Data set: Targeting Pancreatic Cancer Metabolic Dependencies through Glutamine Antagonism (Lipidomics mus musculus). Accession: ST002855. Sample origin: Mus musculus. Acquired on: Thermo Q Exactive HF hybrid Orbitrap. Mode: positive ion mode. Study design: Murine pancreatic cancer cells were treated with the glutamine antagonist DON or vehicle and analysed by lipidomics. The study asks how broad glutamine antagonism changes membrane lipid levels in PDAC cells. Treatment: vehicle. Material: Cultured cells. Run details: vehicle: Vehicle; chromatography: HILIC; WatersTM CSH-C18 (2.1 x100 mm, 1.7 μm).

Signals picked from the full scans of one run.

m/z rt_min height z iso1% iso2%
803.660 14.96 6.8e4 - - -
740.557 14.96 6.0e4 1 47 -
638.609 14.96 5.5e4 - - -
718.575 14.98 2.1e5 1 50 -
828.648 14.98 1.4e5 1 48 69
804.589 14.98 9.8e4 1 50 -
744.591 14.98 6.4e4 1 46 -
642.546 14.98 5.5e4 - - -
879.581 14.98 5.5e4 1 54 -
647.501 14.98 5.0e4 1 31 -
826.571 14.98 4.0e4 - - -
866.664 14.98 3.9e4 1 77 -
561.485 14.98 3.6e4 - - -
812.653 14.98 3.4e4 - - -
762.539 14.98 2.5e4 - - -
361.235 14.98 2.1e4 - - -
445.453 14.98 1.6e4 - - -
780.590 15.01 2.3e5 1 52 -
564.535 15.01 9.4e4 1 40 -
802.573 15.01 6.7e4 1 62 -
539.504 15.01 4.2e4 1 36 -
824.614 15.01 3.9e4 1 57 -
704.523 15.01 2.5e4 - - -
521.493 15.01 2.4e4 - - -
824.554 15.01 2.1e4 - - -
369.351 15.01 1.8e4 - - -
586.517 15.01 1.7e4 - - -
537.488 15.01 1.6e4 - - -
599.461 15.01 1.4e4 - - -
622.588 15.03 7.8e4 1 40 -
825.684 15.03 5.8e4 - - -
572.525 15.03 4.2e4 - - -
651.640 15.03 1.7e4 - - -
405.347 15.03 1.6e4 - - -
570.547 15.05 1.9e5 - - -
646.611 15.05 1.4e5 - - -
626.514 15.05 7.6e4 - - -
679.432 15.05 7.6e4 1 50 -
855.581 15.05 7.1e4 1 43 -
639.567 15.05 2.8e4 - - -
407.210 15.05 2.1e4 - - -
737.484 15.05 2.0e4 - - -
572.362 15.05 1.5e4 - - -
702.651 15.05 1.4e4 - - -
598.541 15.07 2.1e5 1 47 -
603.496 15.07 1.2e5 1 44 -
590.550 15.07 4.7e4 - - -
563.503 15.07 3.4e4 - - -
638.656 15.07 2.3e4 - - -
372.100 15.07 1.8e4 - - -
357.147 15.07 1.5e4 - - -
881.596 15.09 2.0e5 1 39 11
685.588 15.09 1.6e5 1 41 -
822.635 15.09 1.6e5 1 51 -
652.672 15.09 1.1e5 1 36 -
587.549 15.09 9.8e4 - - -
666.687 15.09 8.7e4 1 48 -
854.578 15.09 6.2e4 - - -
832.690 15.09 4.8e4 1 68 -
812.593 15.09 4.6e4 - - -
665.490 15.09 3.9e4 - - -
966.575 15.09 3.6e4 1 64 -
665.583 15.09 3.5e4 - - -
806.647 15.09 3.3e4 - - -
878.623 15.09 3.3e4 - - -
939.556 15.09 2.8e4 1 81 -
872.605 15.09 2.1e4 - - -
558.434 15.09 1.9e4 - - -
356.335 15.09 1.7e4 - - -
589.519 15.09 1.7e4 - - -
430.434 15.09 1.4e4 - - -
766.535 15.09 1.4e4 - - -
594.244 15.09 1.4e4 - - -
670.577 15.12 2.1e5 1 37 -
624.556 15.12 1.8e5 1 40 -
675.533 15.12 1.5e5 1 48 -
824.654 15.12 1.2e5 1 50 -
629.512 15.12 1.0e5 1 41 -
711.603 15.12 9.6e4 1 51 -
653.551 15.12 9.5e4 - - -
804.587 15.12 9.5e4 - - -
451.412 15.12 3.8e4 - - -
479.392 15.12 1.8e4 - - -
651.211 15.12 1.6e4 - - -
1220.345 15.14 1.1e5 1 105 -
1261.372 15.14 7.4e4 1 117 -
1223.344 15.14 7.3e4 - - -
1210.822 15.14 2.8e4 - - -
1193.796 15.14 1.7e4 - - -
587.501 15.14 1.5e4 - - -
615.411 15.14 1.5e4 - - -
799.510 15.14 1.5e4 - - -
778.572 15.16 1.0e5 - - -
577.519 15.16 5.5e4 - - -
599.501 15.16 3.8e4 - - -
799.605 15.16 3.2e4 - - -
594.546 15.16 3.1e4 - - -
728.603 15.16 3.1e4 - - -
850.672 15.18 1.3e5 1 48 -
828.693 15.18 1.2e5 - - -
801.684 15.18 1.2e5 - - -
859.516 15.18 6.9e4 1 52 -
840.630 15.18 6.3e4 - - -
760.585 15.18 4.7e4 1 54 -
796.666 15.18 4.2e4 - - -
819.651 15.18 4.1e4 - - -
807.608 15.18 1.4e4 - - -
774.538 15.20 2.0e5 1 43 -
618.546 15.20 1.1e5 - - -
780.588 15.20 9.9e4 - - -
361.273 15.20 7.8e4 - - -
639.640 15.20 7.7e4 - - -
574.517 15.20 6.6e4 - - -
972.734 15.20 5.8e4 - - -
736.608 15.20 5.0e4 - - -
848.650 15.20 4.8e4 - - -
531.441 15.20 4.2e4 - - -
589.494 15.20 2.9e4 - - -
596.592 15.20 2.5e4 - - -
372.184 15.20 1.6e4 - - -
741.266 15.20 1.5e4 - - -
636.556 15.23 2.2e5 1 43 -
641.512 15.23 1.4e5 1 30 -
762.636 15.23 8.5e4 1 42 -
728.495 15.23 4.2e4 - - -
457.461 15.23 3.1e4 - - -
538.539 15.23 2.4e4 - - -
521.118 15.23 1.8e4 - - -
828.299 15.25 1.5e5 1 78 54
893.624 15.25 1.1e5 - - -
1005.622 15.25 5.2e4 - - -
426.319 15.25 5.1e4 - - -
978.603 15.25 5.0e4 - - -
914.627 15.25 4.8e4 - - -
806.607 15.25 4.0e4 - - -
815.285 15.25 4.0e4 - - -
503.107 15.25 3.9e4 - - -
814.285 15.25 3.9e4 - - -
415.036 15.25 3.8e4 - - -
786.253 15.25 3.2e4 - - -
794.584 15.25 3.0e4 - - -
722.527 15.25 1.8e4 - - -
430.088 15.25 1.7e4 - - -
560.950 15.25 1.5e4 - - -
851.639 15.28 1.6e5 1 50 -
864.645 15.28 1.3e5 2 62 -
790.632 15.28 1.1e5 - - -
677.569 15.28 1.1e5 1 47 -
672.613 15.28 7.1e4 - - -
911.651 15.28 5.9e4 - - -
713.640 15.28 5.5e4 - - -
917.669 15.28 5.2e4 - - -
786.636 15.28 4.8e4 - - -
832.659 15.28 3.9e4 - - -
590.550 15.28 2.3e4 - - -
861.530 15.28 1.9e4 - - -
624.640 15.28 1.6e4 - - -
590.533 15.31 1.9e5 1 22 -
475.414 15.31 1.6e5 1 32 -
838.629 15.31 1.4e5 1 42 -
867.609 15.31 9.4e4 1 55 -
529.461 15.31 8.9e4 1 52 -
776.554 15.31 7.6e4 1 53 -
823.661 15.31 7.6e4 - - -
537.879 15.31 7.4e4 - - -
782.607 15.31 6.8e4 - - -
585.556 15.31 6.0e4 - - -
891.654 15.31 5.1e4 - - -
923.607 15.31 4.3e4 - - -
531.477 15.31 4.1e4 - - -
852.682 15.31 3.8e4 - - -
635.536 15.31 2.7e4 - - -
492.263 15.31 2.4e4 - - -
820.656 15.31 2.3e4 - - -
473.399 15.31 2.3e4 - - -
589.447 15.31 2.0e4 - - -
390.184 15.31 1.6e4 - - -
395.311 15.31 1.5e4 - - -
767.583 15.31 1.5e4 - - -
672.593 15.34 1.5e5 1 37 -
661.588 15.34 1.4e5 - - -
839.700 15.34 1.4e5 1 56 -
655.566 15.34 1.0e5 - - -
419.351 15.34 7.1e4 1 41 -
611.540 15.34 6.0e4 - - -
387.289 15.34 5.9e4 - - -
979.606 15.34 4.6e4 1 46 -
591.476 15.34 4.6e4 - - -
861.681 15.34 3.8e4 - - -
551.503 15.36 1.9e5 1 38 -
570.545 15.36 1.9e5 1 40 -
611.572 15.36 1.6e5 - - -
677.548 15.36 1.2e5 - - -
868.679 15.36 1.2e5 1 58 -
713.619 15.36 7.0e4 - - -
627.567 15.36 6.7e4 - - -
650.572 15.36 3.4e4 - - -
729.498 15.36 2.7e4 - - -
703.598 15.38 2.1e5 - - -
561.524 15.38 2.0e5 1 34 -
788.652 15.38 1.5e5 1 60 18
637.588 15.38 1.4e5 - - -
784.621 15.38 1.3e5 1 48 -
781.592 15.38 5.2e4 - - -
540.535 15.38 3.4e4 - - -
802.571 15.38 3.3e4 - - -
367.320 15.38 2.1e4 - - -
660.479 15.38 1.9e4 - - -
633.485 15.40 1.8e5 1 38 -
595.530 15.40 1.4e5 - - -
702.489 15.40 8.3e4 - - -
544.530 15.40 4.8e4 - - -
421.322 15.40 2.2e4 - - -
1006.625 15.40 2.1e4 - - -
504.353 15.40 1.6e4 - - -
659.501 15.43 1.5e5 1 47 -
621.545 15.43 8.4e4 1 64 -
874.652 15.43 7.9e4 1 64 -
526.431 15.43 1.5e4 - - -
404.308 15.43 1.4e4 - - -
1295.364 15.45 9.7e4 - - -
800.616 15.45 7.9e4 1 43 -
1338.389 15.45 7.3e4 - - -
850.631 15.45 5.6e4 - - -
1298.362 15.45 5.4e4 - - -
695.677 15.45 5.3e4 - - -
703.584 15.45 4.4e4 - - -
610.577 15.45 3.0e4 - - -
698.629 15.45 2.6e4 - - -
637.624 15.45 2.5e4 - - -
632.560 15.45 2.3e4 - - -
369.122 15.45 2.0e4 - - -
441.297 15.45 1.8e4 - - -
613.477 15.45 1.4e4 - - -
792.671 15.48 1.6e5 1 50 -
782.606 15.48 9.4e4 1 69 -
774.600 15.48 8.0e4 1 54 -
917.642 15.48 4.8e4 - - -
744.590 15.48 3.1e4 - - -
796.579 15.48 2.6e4 - - -
462.361 15.48 2.4e4 - - -
554.393 15.48 1.9e4 - - -
351.250 15.48 1.4e4 - - -
922.659 15.50 1.0e5 - - -
587.515 15.50 1.5e4 - - -
393.290 15.50 1.3e4 - - -
766.655 15.52 2.2e5 - - -
891.625 15.52 7.1e4 - - -
842.718 15.52 2.7e4 - - -
617.551 15.52 1.8e4 - - -
365.305 15.52 1.5e4 - - -
746.607 15.55 1.9e5 1 38 -
611.609 15.55 1.5e5 - - -
594.582 15.55 1.2e5 - - -
896.644 15.55 8.2e4 1 53 -
678.572 15.55 6.5e4 - - -
605.511 15.55 4.6e4 - - -
600.556 15.55 4.1e4 - - -
638.608 15.55 3.0e4 1 45 -
831.666 15.55 2.6e4 - - -
414.231 15.55 1.8e4 - - -
680.435 15.55 1.7e4 - - -
512.504 15.55 1.6e4 - - -
405.347 15.55 1.6e4 - - -
800.653 15.57 1.9e5 1 43 -
827.700 15.57 1.5e5 1 57 -
684.569 15.57 6.4e4 - - -
747.734 15.57 5.5e4 - - -
830.662 15.57 1.8e4 - - -
826.669 15.60 7.7e4 1 47 -
822.636 15.60 2.6e4 - - -
664.607 15.60 2.1e4 - - -
605.551 15.62 1.2e5 - - -
622.577 15.62 1.0e5 - - -
627.532 15.62 9.7e4 - - -
908.644 15.62 8.3e4 - - -
670.577 15.62 2.8e4 - - -
541.519 15.64 5.7e4 - - -
563.501 15.64 4.8e4 - - -
523.508 15.64 2.5e4 - - -
567.535 15.67 2.0e5 1 36 -
589.517 15.67 1.4e5 1 35 -
650.620 15.67 1.3e5 1 44 -
592.566 15.67 1.3e5 1 49 -
705.614 15.67 9.3e4 - - -
798.635 15.67 8.6e4 - - -
549.524 15.67 6.4e4 1 38 -
624.623 15.67 3.6e4 - - -
584.561 15.67 3.6e4 1 34 -
625.588 15.67 2.9e4 - - -
693.687 15.67 2.6e4 - - -
883.612 15.67 2.6e4 - - -
679.672 15.67 2.4e4 - - -
614.548 15.67 2.1e4 - - -
824.651 15.69 1.6e5 1 57 -
834.680 15.69 1.3e5 1 59 -
812.698 15.69 9.8e4 1 53 -
850.666 15.69 9.5e4 1 45 -
909.628 15.69 5.3e4 1 49 -
593.550 15.69 5.2e4 1 44 -
575.540 15.69 2.0e4 - - -
631.527 15.71 1.5e5 1 54 18
854.700 15.71 1.1e5 1 48 -
1369.383 15.71 1.1e5 1 90 84
652.588 15.71 9.2e4 1 40 -
1410.410 15.71 8.7e4 1 113 83
1368.383 15.71 7.3e4 - - -
667.598 15.71 4.4e4 - - -
615.533 15.71 4.0e4 1 42 -
657.543 15.71 4.0e4 - - -
696.650 15.71 3.5e4 - - -
610.577 15.71 2.8e4 - - -
935.644 15.71 2.7e4 - - -
651.604 15.71 1.5e4 - - -
902.318 15.73 7.1e4 1 72 53
645.599 15.73 3.1e4 - - -
778.590 15.73 2.7e4 1 51 -
681.670 15.73 2.6e4 - - -
1130.295 15.73 1.9e4 - - -
635.536 15.73 1.6e4 - - -
587.548 15.73 1.6e4 - - -
576.975 15.73 1.5e4 - - -
560.950 15.73 1.5e4 - - -
666.640 15.76 1.2e5 1 43 -
672.593 15.76 7.1e4 1 50 -
677.548 15.76 4.7e4 - - -
566.570 15.76 3.7e4 - - -
713.619 15.76 3.5e4 - - -
691.485 15.76 3.0e4 1 60 -
846.682 15.76 2.9e4 - - -
389.305 15.76 2.9e4 - - -
628.551 15.76 2.2e4 - - -
708.512 15.76 1.9e4 - - -
469.329 15.76 1.7e4 - - -
1132.295 15.76 1.4e4 - - -
537.380 15.76 1.4e4 - - -
758.606 15.78 2.2e5 1 52 -
631.566 15.78 1.9e5 1 40 -
593.598 15.78 1.7e5 1 45 -
653.548 15.78 1.7e5 1 52 -
651.651 15.78 1.7e5 1 43 10
648.629 15.78 1.6e5 1 45 8
648.593 15.78 1.6e5 1 46 -
689.619 15.78 1.0e5 1 40 -
784.622 15.78 9.4e4 - - -
674.609 15.78 8.2e4 1 44 -
657.582 15.78 7.4e4 - - -
852.688 15.78 6.8e4 1 48 -
780.588 15.78 6.4e4 1 60 -
694.719 15.78 5.0e4 1 47 -
671.614 15.78 4.7e4 - - -
680.703 15.78 3.8e4 - - -
749.538 15.78 3.6e4 1 51 -
806.603 15.78 2.5e4 - - -
820.664 15.81 2.3e5 1 52 23
798.682 15.81 1.9e5 1 51 -
634.614 15.81 1.6e5 1 52 -
656.595 15.81 1.5e5 1 45 -
692.667 15.81 1.3e5 1 50 -
622.614 15.81 1.0e5 - - -
616.603 15.81 8.9e4 1 43 -
690.603 15.81 6.9e4 1 42 -
680.666 15.81 3.9e4 - - -
695.559 15.81 3.8e4 - - -
361.234 15.81 2.5e4 - - -
741.568 15.81 1.4e4 - - -
605.551 15.83 2.2e5 1 45 -
627.533 15.83 1.9e5 1 40 -
622.577 15.83 1.1e5 1 44 -
803.700 15.83 9.8e4 - - -
663.604 15.83 7.1e4 - - -
587.539 15.83 4.5e4 - - -
363.289 15.83 4.1e4 - - -
371.162 15.83 2.0e4 - - -
868.615 15.83 1.4e4 - - -
870.694 15.85 1.4e5 1 63 21
705.614 15.85 1.4e5 1 55 -
679.585 15.85 1.4e5 1 45 -
863.698 15.85 1.3e5 1 52 -
782.603 15.85 1.0e5 1 52 -
667.671 15.85 7.1e4 1 44 -
681.687 15.85 5.4e4 - - -
674.630 15.85 5.0e4 - - -
651.532 15.85 4.9e4 - - -
646.577 15.85 4.6e4 - - -
602.548 15.85 4.4e4 - - -
804.586 15.85 3.9e4 - - -
896.710 15.85 3.2e4 - - -
892.676 15.85 2.4e4 1 78 -
786.637 15.87 1.9e5 1 55 11
601.517 15.87 8.2e4 - - -
808.619 15.87 5.3e4 1 67 -
844.678 15.89 1.4e5 1 52 -
895.641 15.89 1.2e5 - - -
853.655 15.89 9.9e4 1 49 -
1007.637 15.89 6.2e4 1 48 -
866.661 15.89 5.4e4 - - -
596.561 15.89 5.2e4 - - -
388.254 15.89 1.9e4 - - -
613.588 15.94 1.0e5 - - -
